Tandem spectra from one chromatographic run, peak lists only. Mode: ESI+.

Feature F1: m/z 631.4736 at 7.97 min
(97.1027 3);
(115.0762 2);
(135.1284 2);
(163.0934 2);
(291.2305 2);
(317.1867 2);
(319.1887 2);
(370.1819 2);
(379.2176 2);
(385.2421 3);
(627.9182 2);
(628.4428 5);
(629.4320 3);
(631.4774 100)

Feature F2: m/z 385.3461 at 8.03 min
(164.0832 33);
(191.1781 29);
(227.1862 27);
(255.1239 35);
(315.3063 31);
(338.3512 58);
(367.3405 43);
(367.3655 33);
(368.3220 30);
(368.3861 100);
(369.3801 27);
(383.2233 33);
(383.2856 51);
(383.3485 30)

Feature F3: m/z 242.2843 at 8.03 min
(240.9732 5);
(241.1247 5);
(242.2488 9);
(242.2851 100)

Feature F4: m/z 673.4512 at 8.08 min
(201.1437 2);
(221.1577 3);
(226.9570 2);
(250.1175 2);
(287.1487 3);
(407.1862 3);
(555.3745 3);
(555.4193 3);
(556.4294 3);
(595.4702 4);
(615.4387 9);
(616.4359 5);
(671.4575 6);
(673.4460 100)

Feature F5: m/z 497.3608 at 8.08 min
(89.0560 51);
(171.1001 30);
(217.8904 28);
(219.1001 34);
(243.1714 40);
(352.2299 28);
(381.2735 100);
(382.2949 43);
(423.3196 51);
(479.3586 71);
(494.3474 68);
(495.2062 28);
(495.3669 70);
(495.5700 61)

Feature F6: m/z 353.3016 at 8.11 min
(97.0999 24);
(113.0778 20);
(147.0816 13);
(206.1925 11);
(215.1634 19);
(243.2144 15);
(295.1810 20);
(313.2979 19);
(314.2964 17);
(317.3177 10);
(332.3192 17);
(351.1802 18);
(351.2962 12);
(353.2978 100)

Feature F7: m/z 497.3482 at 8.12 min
(115.0722 3);
(133.0874 4);
(207.1011 7);
(235.2116 3);
(237.2221 4);
(280.2727 5);
(326.2614 3);
(345.1501 6);
(395.3093 4);
(397.2613 3);
(494.5421 4);
(495.3520 6);
(495.5717 3);
(497.3445 100)

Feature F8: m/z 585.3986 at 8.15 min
(167.1142 24);
(191.1292 28);
(226.1414 27);
(245.1595 22);
(259.1698 24);
(273.1856 49);
(280.2678 31);
(507.4306 43);
(568.4879 77);
(569.4316 50);
(569.4960 29);
(582.4456 31);
(582.4919 34);
(585.4038 100)

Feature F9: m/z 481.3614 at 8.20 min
(153.0490 5);
(159.0972 5);
(227.1312 5);
(235.1757 5);
(271.1064 5);
(286.2780 4);
(325.2692 4);
(345.3386 4);
(437.3592 4);
(443.3451 4);
(463.3531 3);
(466.4282 4);
(479.3481 15);
(481.3624 100)

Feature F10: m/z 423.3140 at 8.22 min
(121.0616 2);
(125.0909 2);
(126.9648 2);
(163.1439 3);
(173.1286 3);
(208.1717 2);
(215.1841 2);
(216.1855 2);
(220.1728 2);
(239.0932 2);
(359.2033 2);
(395.2391 2);
(421.3829 2);
(423.3111 100)

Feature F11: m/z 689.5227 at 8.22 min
(97.1047 4);
(115.0750 4);
(118.0895 3);
(145.0999 3);
(175.1333 5);
(285.2675 4);
(309.2792 4);
(335.2266 4);
(489.6875 3);
(503.3239 3);
(575.3370 3);
(633.4916 3);
(687.4880 17);
(689.5178 100)

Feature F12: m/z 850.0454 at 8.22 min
(318.9300 7);
(411.9515 6);
(449.3215 18);
(450.3265 8);
(451.3389 10);
(535.3557 8);
(543.9662 10);
(675.9836 10);
(731.5264 7);
(750.5317 7);
(808.0046 100);
(808.9838 13);
(809.0161 12);
(850.0436 41)

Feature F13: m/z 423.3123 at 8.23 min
(91.0517 2);
(109.0967 2);
(171.1181 2);
(175.1548 3);
(195.2094 2);
(205.1983 2);
(217.1874 2);
(253.2013 2);
(295.3016 3);
(321.1470 2);
(382.2208 2);
(384.2228 2);
(405.3605 2);
(423.3140 100)

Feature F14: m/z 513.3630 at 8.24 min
(123.0435 12);
(191.1078 13);
(206.9817 10);
(215.1428 10);
(230.1416 10);
(232.2078 9);
(266.2398 10);
(297.2157 25);
(341.2131 8);
(353.3075 9);
(494.4448 12);
(511.3369 14);
(511.3937 14);
(513.3643 100)

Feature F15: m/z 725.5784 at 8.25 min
(131.1063 31);
(145.1226 22);
(203.1641 78);
(221.1713 21);
(275.2221 100);
(276.2217 23);
(289.2372 30);
(293.2412 23);
(347.2814 41);
(348.2744 19);
(379.3015 21);
(419.3402 24);
(492.3840 21);
(725.5762 67)

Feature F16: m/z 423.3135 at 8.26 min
(139.0774 3);
(141.1658 3);
(149.1311 6);
(153.0482 3);
(177.1105 2);
(177.1618 2);
(231.2215 2);
(239.1571 2);
(242.2714 4);
(321.1485 3);
(329.2949 3);
(421.2262 2);
(421.3001 3);
(423.3111 100)

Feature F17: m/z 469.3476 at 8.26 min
(117.0668 3);
(125.0599 3);
(155.1049 3);
(179.1088 2);
(244.0493 3);
(301.0922 2);
(314.2846 3);
(359.2332 2);
(391.3323 2);
(411.3322 3);
(450.2203 3);
(467.2308 3);
(467.3731 16);
(469.3502 100)

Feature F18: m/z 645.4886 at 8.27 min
(125.0982 2);
(141.1620 2);
(209.1298 2);
(227.1322 2);
(237.2306 2);
(254.9932 2);
(285.2567 3);
(319.1884 3);
(330.3015 2);
(391.2425 2);
(437.3405 2);
(451.3348 2);
(643.4547 4);
(645.4867 100)

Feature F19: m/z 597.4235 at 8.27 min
(133.0814 52);
(177.1121 34);
(221.1401 41);
(227.1984 37);
(230.2048 33);
(273.2042 36);
(313.1837 61);
(347.1725 34);
(377.2182 48);
(421.2318 40);
(576.4948 33);
(577.4380 32);
(595.4382 86);
(595.9225 100)

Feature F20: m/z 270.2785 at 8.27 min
(84.0766 10);
(198.0839 10);
(211.2070 3);
(223.1938 13);
(229.2163 9);
(252.2659 18);
(270.2749 100)

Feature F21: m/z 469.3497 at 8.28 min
(102.0882 3);
(109.0986 4);
(113.0191 3);
(124.0918 3);
(175.1304 2);
(176.1433 2);
(184.1978 4);
(237.2216 2);
(265.1880 2);
(288.2471 3);
(309.2829 4);
(410.3355 3);
(467.3658 15);
(469.3484 100)

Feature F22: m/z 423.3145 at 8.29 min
(145.1002 56);
(163.1467 56);
(185.1310 66);
(187.1486 69);
(217.1912 54);
(219.2145 57);
(229.1932 100);
(243.2073 51);
(256.2192 83);
(301.0752 64);
(365.3203 77);
(405.3240 58);
(407.3565 60);
(421.3405 84)

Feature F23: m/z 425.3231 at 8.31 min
(122.1026 5);
(143.0605 4);
(145.0841 8);
(190.1642 4);
(203.1800 7);
(215.1793 4);
(231.2125 8);
(234.2444 7);
(324.3266 10);
(340.2952 5);
(407.3629 7);
(409.3159 6);
(423.3203 7);
(425.3210 100)

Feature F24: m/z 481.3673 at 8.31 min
(103.0730 10);
(129.0885 7);
(164.1132 7);
(168.0667 7);
(227.2253 6);
(229.1741 9);
(311.1355 10);
(325.2375 8);
(359.3080 7);
(449.1657 6);
(464.3785 8);
(477.3460 8);
(479.3371 14);
(481.3657 100)

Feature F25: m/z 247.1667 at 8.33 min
(124.0872 90);
(125.0921 39);
(161.0342 4);
(206.1305 12);
(247.1687 100)

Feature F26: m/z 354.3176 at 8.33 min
(95.0154 27);
(97.1059 30);
(117.0704 24);
(145.1048 15);
(275.1646 18);
(294.3235 23);
(307.3059 19);
(312.2910 22);
(313.2916 10);
(330.1424 20);
(331.3072 99);
(337.3451 17);
(349.3207 20);
(354.3169 100)

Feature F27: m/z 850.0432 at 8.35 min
(113.1371 4);
(245.9342 8);
(319.9362 11);
(503.9651 4);
(675.9750 6);
(693.9888 4);
(703.4792 4);
(808.0016 60);
(808.9990 22);
(847.5775 100)

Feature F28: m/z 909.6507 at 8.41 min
(133.0861 2);
(211.1760 2);
(227.1288 2);
(325.2721 2);
(345.1922 2);
(383.1742 1);
(419.1036 1);
(517.3742 2);
(634.4420 1);
(831.5714 2);
(905.5715 2);
(906.6210 2);
(907.6009 2);
(909.6412 100)

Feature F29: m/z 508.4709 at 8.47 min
(207.0972 12);
(228.2389 10);
(233.1789 9);
(263.2321 14);
(266.2490 15);
(270.2385 22);
(280.2613 28);
(295.1483 8);
(296.2888 8);
(298.2744 16);
(490.4678 9);
(490.5064 8);
(491.4480 18);
(508.4664 100)

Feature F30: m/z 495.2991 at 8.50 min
(131.0874 61);
(157.1249 55);
(165.0847 49);
(170.1211 55);
(193.0871 60);
(213.2009 54);
(219.1400 47);
(239.2034 48);
(355.2571 58);
(356.2687 51);
(419.0183 55);
(468.3624 46);
(492.3702 52);
(495.2927 100)

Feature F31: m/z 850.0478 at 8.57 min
(167.1152 5);
(234.9665 8);
(269.1362 6);
(438.1961 5);
(543.9763 5);
(563.9697 8);
(583.9713 11);
(635.9646 6);
(655.9776 6);
(675.9697 10);
(808.0012 100);
(809.0101 35);
(847.6075 5);
(850.0500 38)

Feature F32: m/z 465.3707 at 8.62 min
(109.0987 16);
(177.0899 21);
(240.2371 25);
(248.1734 21);
(268.2657 47);
(283.2274 20);
(286.0185 18);
(367.1273 26);
(432.5291 25);
(447.4014 25);
(450.4265 36);
(463.2905 17);
(463.3675 32);
(465.3772 100)

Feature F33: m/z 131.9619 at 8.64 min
(97.0686 14);
(121.9652 100)

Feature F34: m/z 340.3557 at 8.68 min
(97.1043 11);
(115.0963 7);
(169.1237 8);
(187.1437 11);
(212.1994 6);
(217.1363 6);
(240.2298 9);
(255.1146 6);
(265.2805 3);
(296.1911 5);
(298.3036 3);
(321.3101 4);
(338.3360 45);
(340.3528 100)

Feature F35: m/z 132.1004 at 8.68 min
(86.0990 14);
(103.9360 10);
(103.9526 8);
(114.0541 13);
(121.9658 100);
(132.1009 11)

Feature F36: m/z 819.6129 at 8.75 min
(115.1133 3);
(117.0914 3);
(169.0914 2);
(173.1524 6);
(175.1322 4);
(270.2653 2);
(291.2105 3);
(315.1010 3);
(339.1144 2);
(387.0085 4);
(463.2866 2);
(817.5065 3);
(817.5588 5);
(819.6118 100)

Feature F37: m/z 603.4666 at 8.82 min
(115.1135 6);
(175.1340 7);
(245.1873 7);
(273.1859 100);
(274.1885 21);
(275.1761 8);
(301.2220 6);
(313.2707 15);
(339.2163 6);
(347.2216 16);
(585.4520 37);
(586.4509 11);
(587.4677 14);
(601.4476 16)

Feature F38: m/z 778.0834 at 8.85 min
(115.0775 9);
(117.0908 11);
(203.1335 11);
(317.9419 9);
(320.2700 9);
(541.9626 9);
(561.9802 24);
(586.4327 9);
(693.9951 100);
(694.9962 13);
(736.0491 19);
(774.5430 10);
(775.5950 18);
(776.5795 13)

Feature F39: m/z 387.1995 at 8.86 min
(98.9851 27);
(197.0818 25);
(226.0296 20);
(229.0845 28);
(253.0007 33);
(263.1283 17);
(297.1180 14);
(332.1938 18);
(341.2091 12);
(368.3370 33);
(374.0898 14);
(385.2396 15);
(385.2990 26);
(387.1942 100)

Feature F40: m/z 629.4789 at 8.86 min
(273.1895 100);
(274.1899 13);
(301.2203 23);
(311.2630 19);
(312.2676 16);
(338.2908 12);
(339.2915 58);
(343.1752 13);
(347.2289 25);
(411.3602 18);
(611.4756 95);
(612.4676 29);
(613.4702 14);
(627.4973 16)

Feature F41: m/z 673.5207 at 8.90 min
(101.0945 9);
(108.0877 10);
(117.0921 11);
(121.0644 8);
(175.1329 13);
(176.1391 12);
(229.2131 7);
(233.1665 11);
(268.9996 7);
(269.2566 8);
(291.2186 11);
(365.2600 9);
(671.4956 11);
(673.5146 100)

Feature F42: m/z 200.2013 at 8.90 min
(141.0964 28);
(200.2030 100)

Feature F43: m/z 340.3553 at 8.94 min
(112.0834 64);
(155.1475 54);
(163.0755 99);
(209.1164 59);
(278.2484 21);
(295.2208 51);
(297.9785 24);
(322.3226 100);
(338.3410 100)

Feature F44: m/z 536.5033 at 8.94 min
(206.1016 21);
(253.0419 44);
(262.2489 41);
(263.2398 25);
(280.2642 41);
(282.2741 24);
(298.2712 38);
(299.2839 25);
(300.3221 29);
(309.1065 42);
(365.1641 34);
(518.4854 28);
(520.4746 26);
(536.5084 100)

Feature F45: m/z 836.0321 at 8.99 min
(115.0756 21);
(115.1116 95);
(117.0925 22);
(173.1528 100);
(175.1310 22);
(214.1569 17);
(227.1977 27);
(231.1974 60);
(233.1715 31);
(261.1692 17);
(272.1917 23);
(429.2824 18);
(808.0120 25);
(836.0315 55)

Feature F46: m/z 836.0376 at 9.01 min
(115.1131 63);
(117.0907 66);
(173.1515 100);
(227.2021 60);
(231.1913 44);
(233.1686 25);
(289.2491 17);
(411.9351 17);
(427.3057 25);
(429.2812 22);
(487.3141 19);
(675.9755 27);
(807.9900 27);
(809.0066 19)

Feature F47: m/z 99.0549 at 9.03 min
(98.9840 15);
(99.0558 100)

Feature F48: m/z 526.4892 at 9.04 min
(93.0689 17);
(153.1301 20);
(175.1274 13);
(233.1745 21);
(236.2395 56);
(250.2515 36);
(264.2652 28);
(272.2590 15);
(277.1451 20);
(291.2199 14);
(300.0681 13);
(490.4572 33);
(508.4639 100);
(509.4769 45)

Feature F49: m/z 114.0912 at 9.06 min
(114.0593 12);
(114.0937 100)

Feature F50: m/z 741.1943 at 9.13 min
(239.0937 25);
(281.0475 14);
(299.0602 100);
(300.0617 33);
(301.0570 21);
(355.0728 17);
(357.0717 16);
(359.0276 34);
(415.0419 18);
(429.0874 36);
(430.0917 14);
(431.0763 13);
(503.1034 63);
(504.1052 14)

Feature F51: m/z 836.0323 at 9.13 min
(115.0756 32);
(117.0897 68);
(173.1515 100);
(175.1310 35);
(176.1394 16);
(231.1922 22);
(233.1767 24);
(272.1998 14);
(291.2166 19);
(347.2870 17);
(429.2806 16);
(675.9783 17);
(807.9821 18);
(836.0402 40)

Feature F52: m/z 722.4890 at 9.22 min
(327.0760 16);
(383.1373 10);
(384.1583 5);
(439.1975 19);
(440.2073 10);
(495.2649 32);
(496.2674 21);
(551.3249 39);
(552.3315 6);
(607.3937 28);
(608.3872 12);
(663.4552 100);
(664.4612 49);
(665.4443 10)

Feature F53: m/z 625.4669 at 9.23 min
(111.1200 17);
(171.0975 13);
(177.1168 18);
(224.1706 18);
(248.8906 14);
(250.9262 14);
(267.1915 14);
(339.0543 13);
(477.9898 14);
(594.5062 14);
(609.4568 14);
(622.0242 25);
(623.0254 21);
(625.4637 100)

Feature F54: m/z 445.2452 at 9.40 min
(149.0204 15);
(155.0631 21);
(225.0430 15);
(295.1560 10);
(308.2601 14);
(327.1960 4);
(341.0306 16);
(386.2260 10);
(399.2254 11);
(429.0940 9);
(429.2776 23);
(443.2534 17);
(443.4171 11);
(445.2421 100)

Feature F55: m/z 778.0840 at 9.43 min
(175.1293 9);
(227.1936 9);
(255.2294 12);
(291.2131 7);
(292.9047 7);
(380.1855 7);
(429.9522 7);
(449.9555 8);
(541.9669 16);
(561.9713 7);
(693.9945 100);
(695.0000 12);
(736.0375 26);
(778.0837 85)

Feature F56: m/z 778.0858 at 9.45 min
(177.1166 10);
(227.1980 14);
(285.2490 9);
(360.0322 9);
(429.9579 14);
(447.9624 10);
(449.9724 20);
(469.9578 13);
(561.9706 17);
(693.9978 100);
(694.9684 10);
(695.0075 10);
(736.0381 33);
(778.0916 49)

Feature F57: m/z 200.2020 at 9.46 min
(163.1502 14);
(200.2023 100)

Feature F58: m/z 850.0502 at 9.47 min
(115.1120 21);
(117.0907 20);
(173.1530 31);
(175.1330 25);
(176.1346 8);
(231.1940 17);
(233.1754 11);
(291.2136 14);
(349.2607 8);
(407.3046 8);
(675.9731 10);
(808.0003 100);
(809.0056 20);
(850.0491 61)

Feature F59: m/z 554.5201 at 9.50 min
(115.0908 8);
(187.0331 10);
(193.1942 9);
(252.2661 43);
(264.2689 100);
(265.2735 20);
(282.2824 20);
(283.2732 12);
(364.1697 8);
(372.1090 8);
(514.9252 10);
(518.4919 11);
(536.5046 62);
(537.5026 36)

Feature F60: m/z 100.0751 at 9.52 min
(100.0422 14);
(100.0739 100)

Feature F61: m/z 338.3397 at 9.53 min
(109.0677 100);
(152.0406 55);
(213.1123 79);
(217.1373 20);
(258.2004 59);
(293.1780 62);
(295.3271 37);
(304.3113 73);
(305.2213 42);
(311.1693 66);
(321.3128 64)

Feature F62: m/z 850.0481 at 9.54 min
(115.1107 46);
(117.0903 28);
(173.1537 62);
(175.1313 26);
(203.1249 10);
(231.1959 19);
(233.1732 36);
(291.2171 20);
(355.0710 12);
(407.2997 12);
(675.9753 16);
(808.0001 100);
(809.0012 25);
(850.0552 53)

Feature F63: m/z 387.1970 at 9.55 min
(95.0850 29);
(147.0759 23);
(269.1627 9);
(283.1515 16);
(298.0774 13);
(326.0154 13);
(341.1809 25);
(384.2152 9);
(385.2564 20);
(387.2024 100)

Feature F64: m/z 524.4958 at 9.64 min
(173.1354 21);
(250.2536 100);
(251.2542 45);
(255.2337 23);
(264.2688 68);
(265.2759 15);
(269.2644 14);
(270.2448 91);
(298.2743 69);
(301.1301 17);
(344.3163 15);
(506.4995 82);
(506.5826 15);
(507.4787 30)

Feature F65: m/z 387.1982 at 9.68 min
(197.1220 12);
(217.1109 12);
(239.1017 17);
(340.3447 5);
(341.1911 40);
(385.1520 9);
(385.2547 29);
(385.2891 38);
(387.2012 100)

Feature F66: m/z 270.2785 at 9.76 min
(188.0737 9);
(268.2572 6);
(270.2747 100)

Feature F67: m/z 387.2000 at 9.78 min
(138.9950 7);
(142.1244 8);
(167.1090 24);
(169.0763 15);
(183.1047 21);
(282.2076 8);
(307.1941 13);
(326.1305 14);
(327.2570 15);
(367.2699 18);
(385.1798 30);
(385.2672 29);
(385.3069 19);
(387.1989 100)

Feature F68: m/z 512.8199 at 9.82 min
(95.0865 13);
(107.0847 10);
(233.1546 10);
(233.1692 9);
(248.1627 20);
(249.1644 9);
(255.2565 23);
(266.1774 9);
(283.2740 10);
(333.1676 10);
(436.1855 9);
(495.3949 9);
(510.3143 100);
(511.3131 51)

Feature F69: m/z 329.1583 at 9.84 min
(98.9795 32);
(129.0626 18);
(275.2022 15);
(329.1559 100)

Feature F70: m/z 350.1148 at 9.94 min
(227.0379 6);
(268.0626 100);
(269.0631 13);
(270.0609 24);
(309.0892 63);
(310.0909 10);
(311.0838 19);
(350.1112 5)

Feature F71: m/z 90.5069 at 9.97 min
(87.0032 32);
(87.5014 24);
(88.0035 100);
(89.0000 17)

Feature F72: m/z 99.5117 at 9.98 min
(87.0050 100);
(88.0068 100);
(89.0010 88)

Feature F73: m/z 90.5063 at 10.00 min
(87.0050 100);
(87.2712 17)

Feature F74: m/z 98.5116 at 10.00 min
(77.9994 68);
(85.9990 17);
(87.0030 100);
(88.0072 36);
(96.0084 25);
(97.0078 30)

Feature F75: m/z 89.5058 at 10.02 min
(77.9969 6);
(82.9976 6);
(86.0047 4);
(87.0035 100)

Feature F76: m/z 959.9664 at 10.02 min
(246.8614 4);
(308.9383 3);
(336.8121 4);
(375.7820 2);
(381.8155 2);
(439.7173 2);
(474.0913 2);
(611.7159 3);
(660.5449 3);
(730.0179 3);
(825.9539 4);
(861.7976 3);
(957.9973 3);
(959.9619 100)

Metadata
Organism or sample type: Homo sapiens
MS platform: maXis
Preparation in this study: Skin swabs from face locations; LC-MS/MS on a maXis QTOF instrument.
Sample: time: day 14, 4 hours after use; material: facial skin swab; treatment: Colgate facial cleanser
Study: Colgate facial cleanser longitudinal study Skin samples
